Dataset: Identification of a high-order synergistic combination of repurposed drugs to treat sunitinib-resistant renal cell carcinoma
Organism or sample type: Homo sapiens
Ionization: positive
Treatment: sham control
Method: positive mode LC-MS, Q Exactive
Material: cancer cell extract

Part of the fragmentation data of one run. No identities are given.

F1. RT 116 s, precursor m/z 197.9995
106.992, 7;
125.002, 13;
156.974, 6;
158.002, 5;
174.984, 100;
176.012, 6;
198.000, 36

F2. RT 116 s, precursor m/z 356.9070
90.976, 100;
114.091, 4;
220.933, 45;
288.920, 49;
328.891, 7

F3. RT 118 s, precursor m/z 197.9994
106.991, 5;
125.002, 13;
156.974, 5;
158.002, 6;
174.984, 100;
176.012, 5;
198.000, 40

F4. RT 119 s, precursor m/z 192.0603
68.982, 4;
82.014, 6;
86.993, 6;
100.024, 14;
105.003, 7;
110.008, 10;
118.034, 7;
128.018, 100;
146.029, 32;
151.034, 5

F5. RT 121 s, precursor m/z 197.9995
106.991, 7;
125.002, 13;
156.974, 8;
158.002, 4;
174.984, 100;
198.000, 32

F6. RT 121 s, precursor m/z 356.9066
90.976, 100;
220.933, 45;
288.920, 48;
328.891, 5

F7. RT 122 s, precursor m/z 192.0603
82.014, 6;
86.992, 7;
100.024, 16;
105.003, 7;
110.008, 10;
118.034, 6;
128.018, 100;
146.029, 33;
151.034, 5

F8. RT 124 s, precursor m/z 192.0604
82.014, 6;
86.992, 6;
100.024, 14;
105.003, 6;
110.008, 10;
118.034, 6;
128.018, 100;
146.029, 33;
151.034, 5

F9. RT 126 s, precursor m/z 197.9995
106.991, 7;
125.002, 16;
156.974, 5;
158.002, 6;
174.984, 100;
176.012, 6;
198.000, 37

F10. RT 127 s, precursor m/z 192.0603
82.014, 5;
86.992, 6;
100.024, 14;
105.003, 6;
110.008, 10;
118.034, 6;
128.018, 100;
146.029, 34;
151.034, 4

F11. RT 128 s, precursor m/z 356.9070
90.976, 100;
220.933, 40;
288.920, 42

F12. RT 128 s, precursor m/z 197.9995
106.991, 8;
125.002, 19;
156.974, 5;
158.002, 7;
174.984, 100;
176.012, 7;
198.000, 38

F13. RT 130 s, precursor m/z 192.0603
82.014, 5;
86.992, 7;
100.024, 14;
105.003, 6;
110.008, 9;
118.034, 6;
128.018, 100;
146.029, 35;
151.034, 4

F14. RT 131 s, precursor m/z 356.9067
90.976, 100;
220.933, 43;
288.920, 52;
328.890, 5

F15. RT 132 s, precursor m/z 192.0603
68.982, 5;
82.014, 7;
86.992, 7;
100.024, 15;
105.003, 6;
110.008, 10;
118.034, 6;
128.018, 100;
146.029, 33;
151.034, 4

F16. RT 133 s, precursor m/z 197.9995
106.991, 7;
125.002, 15;
156.974, 5;
158.002, 7;
174.984, 100;
176.012, 7;
198.000, 38

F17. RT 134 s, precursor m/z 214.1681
84.960, 5;
132.902, 6;
153.080, 33;
161.095, 36;
169.111, 100;
192.141, 12

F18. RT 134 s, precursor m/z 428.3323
318.902, 10;
336.912, 13;
337.214, 44;
338.217, 100;
346.896, 18;
364.908, 26

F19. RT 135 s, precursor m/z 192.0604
82.014, 7;
86.993, 7;
100.024, 15;
105.003, 7;
110.008, 10;
118.034, 6;
128.018, 100;
146.029, 32;
151.034, 4

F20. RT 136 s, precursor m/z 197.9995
106.991, 6;
125.002, 16;
156.974, 5;
158.002, 9;
174.984, 100;
176.012, 7;
198.000, 37

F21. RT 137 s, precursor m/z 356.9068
90.976, 100;
220.933, 38;
288.920, 48;
328.890, 7

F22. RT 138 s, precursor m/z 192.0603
82.014, 6;
86.992, 7;
100.024, 15;
105.003, 7;
110.008, 10;
118.034, 6;
128.018, 100;
146.029, 33;
151.034, 4

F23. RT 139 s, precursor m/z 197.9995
106.991, 9;
125.002, 17;
156.974, 6;
158.002, 6;
174.984, 100;
176.013, 7;
197.999, 38

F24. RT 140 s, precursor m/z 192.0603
68.982, 5;
82.014, 7;
86.992, 7;
100.024, 14;
105.003, 6;
110.008, 10;
118.034, 6;
128.018, 100;
146.029, 32;
151.034, 4

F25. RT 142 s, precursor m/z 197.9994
106.991, 9;
125.002, 20;
156.974, 5;
158.002, 8;
174.984, 100;
176.012, 8;
197.999, 37

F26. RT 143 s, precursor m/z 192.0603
82.014, 6;
86.992, 7;
100.024, 14;
105.003, 7;
110.008, 9;
118.034, 5;
128.018, 100;
146.029, 33;
151.034, 5

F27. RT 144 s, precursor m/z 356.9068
90.976, 100;
220.933, 48;
288.920, 62;
306.910, 5;
328.889, 5

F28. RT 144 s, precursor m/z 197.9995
106.991, 9;
125.002, 21;
156.974, 5;
158.002, 8;
174.984, 100;
176.012, 7;
197.999, 36

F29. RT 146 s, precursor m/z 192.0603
82.014, 6;
86.992, 7;
100.024, 16;
105.003, 7;
110.008, 11;
118.034, 6;
128.018, 100;
146.029, 33;
151.034, 5

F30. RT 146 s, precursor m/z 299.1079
84.959, 15;
206.929, 5;
211.057, 6;
216.949, 10;
234.924, 13;
234.957, 13;
252.933, 24;
299.108, 100

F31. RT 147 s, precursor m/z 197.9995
106.991, 11;
125.002, 22;
126.954, 4;
156.974, 5;
158.002, 9;
174.984, 100;
176.012, 7;
197.999, 38

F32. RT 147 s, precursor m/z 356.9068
90.976, 100;
220.933, 40;
288.920, 51

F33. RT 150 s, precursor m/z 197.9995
106.992, 10;
125.002, 23;
156.974, 6;
158.002, 12;
174.984, 100;
176.012, 8;
198.000, 40

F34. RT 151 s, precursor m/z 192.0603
82.014, 6;
86.992, 7;
100.024, 15;
105.003, 6;
110.008, 9;
118.034, 6;
128.018, 100;
146.029, 34;
151.034, 5

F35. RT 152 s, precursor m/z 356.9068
90.976, 100;
220.933, 51;
288.920, 56;
306.909, 6;
328.892, 5

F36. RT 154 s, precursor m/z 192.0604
82.014, 6;
86.992, 7;
100.024, 16;
105.003, 7;
110.008, 10;
118.034, 7;
128.018, 100;
146.029, 34;
151.034, 5

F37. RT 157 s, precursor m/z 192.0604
68.982, 4;
82.014, 5;
86.992, 7;
100.024, 15;
105.003, 7;
110.008, 10;
118.034, 6;
128.018, 100;
146.029, 34;
151.034, 5

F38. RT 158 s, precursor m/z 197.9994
97.007, 4;
106.991, 8;
125.002, 20;
156.973, 4;
158.002, 9;
174.984, 100;
176.012, 10;
198.000, 38

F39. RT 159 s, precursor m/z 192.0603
68.982, 4;
82.014, 6;
86.992, 7;
100.024, 15;
105.003, 6;
110.008, 10;
118.034, 5;
128.018, 100;
146.029, 33;
151.034, 5

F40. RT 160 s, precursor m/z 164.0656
82.014, 19;
100.024, 100;
118.034, 64;
123.039, 5;
141.050, 5

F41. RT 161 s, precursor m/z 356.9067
90.976, 100;
220.933, 43;
288.920, 51

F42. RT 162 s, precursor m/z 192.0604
68.982, 5;
82.014, 6;
86.993, 6;
100.024, 15;
105.003, 6;
110.008, 10;
118.034, 6;
128.018, 100;
146.029, 32;
151.034, 5

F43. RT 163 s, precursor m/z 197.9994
106.991, 10;
125.002, 25;
126.954, 6;
144.965, 4;
156.973, 6;
158.002, 10;
174.984, 100;
176.012, 10;
198.000, 38

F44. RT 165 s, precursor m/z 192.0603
68.982, 4;
82.014, 6;
86.992, 7;
100.024, 16;
105.003, 7;
110.008, 9;
118.034, 6;
128.018, 100;
146.029, 32;
151.034, 5

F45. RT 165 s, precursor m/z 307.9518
70.905, 6;
152.947, 9;
171.832, 6;
220.905, 13;
258.989, 7;
266.925, 37;
284.906, 5;
284.936, 100

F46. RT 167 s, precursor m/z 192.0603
82.014, 6;
86.992, 6;
100.024, 15;
105.003, 7;
110.008, 11;
118.034, 6;
128.018, 100;
146.029, 32;
151.034, 5

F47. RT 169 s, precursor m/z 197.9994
106.991, 11;
125.002, 24;
126.954, 5;
156.974, 5;
158.002, 9;
174.984, 100;
176.012, 10;
198.000, 35

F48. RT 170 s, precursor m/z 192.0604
68.982, 4;
82.014, 6;
86.993, 7;
100.024, 15;
105.003, 7;
110.008, 9;
118.034, 6;
128.018, 100;
146.029, 35;
151.034, 5

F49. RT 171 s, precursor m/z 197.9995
106.991, 12;
125.002, 22;
144.965, 4;
156.974, 4;
158.002, 10;
174.984, 100;
176.012, 8;
198.000, 36

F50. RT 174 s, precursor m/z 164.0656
82.014, 22;
100.024, 100;
118.034, 60;
123.039, 5;
141.050, 5

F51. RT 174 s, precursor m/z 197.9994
106.991, 15;
125.002, 27;
126.955, 6;
156.973, 5;
158.002, 9;
174.984, 100;
176.012, 9;
197.999, 40

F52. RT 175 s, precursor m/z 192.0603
82.014, 7;
86.992, 7;
100.024, 15;
105.003, 7;
110.008, 11;
118.034, 6;
128.018, 100;
146.029, 32;
151.034, 5

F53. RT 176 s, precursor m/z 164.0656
82.014, 20;
100.024, 100;
118.034, 61;
123.040, 5;
141.050, 5

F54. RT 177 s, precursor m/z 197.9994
106.991, 15;
125.002, 32;
126.955, 4;
144.965, 4;
156.973, 5;
158.002, 13;
174.984, 100;
176.012, 11;
198.000, 37

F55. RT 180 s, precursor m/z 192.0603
82.014, 6;
86.992, 7;
100.024, 15;
105.003, 7;
110.008, 10;
118.034, 5;
128.018, 100;
146.029, 32;
151.034, 5

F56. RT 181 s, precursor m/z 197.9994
106.991, 15;
115.963, 4;
125.002, 34;
126.955, 5;
156.973, 5;
158.002, 13;
174.984, 100;
176.012, 12;
198.000, 41

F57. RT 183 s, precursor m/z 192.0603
68.982, 4;
82.014, 6;
86.992, 7;
100.024, 15;
105.003, 7;
110.008, 10;
118.034, 6;
128.018, 100;
146.029, 31;
151.034, 5

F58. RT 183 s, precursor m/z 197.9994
97.007, 5;
106.991, 13;
115.963, 5;
125.002, 31;
126.955, 4;
156.974, 7;
158.002, 13;
174.984, 100;
176.012, 13;
198.000, 40

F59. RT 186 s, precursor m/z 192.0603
68.982, 4;
82.014, 6;
86.992, 7;
100.024, 15;
105.003, 7;
110.008, 10;
118.034, 6;
128.018, 100;
146.029, 33;
151.034, 5

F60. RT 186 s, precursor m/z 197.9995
97.007, 5;
106.991, 17;
125.002, 34;
156.975, 6;
158.002, 14;
174.984, 100;
176.012, 13;
198.000, 38
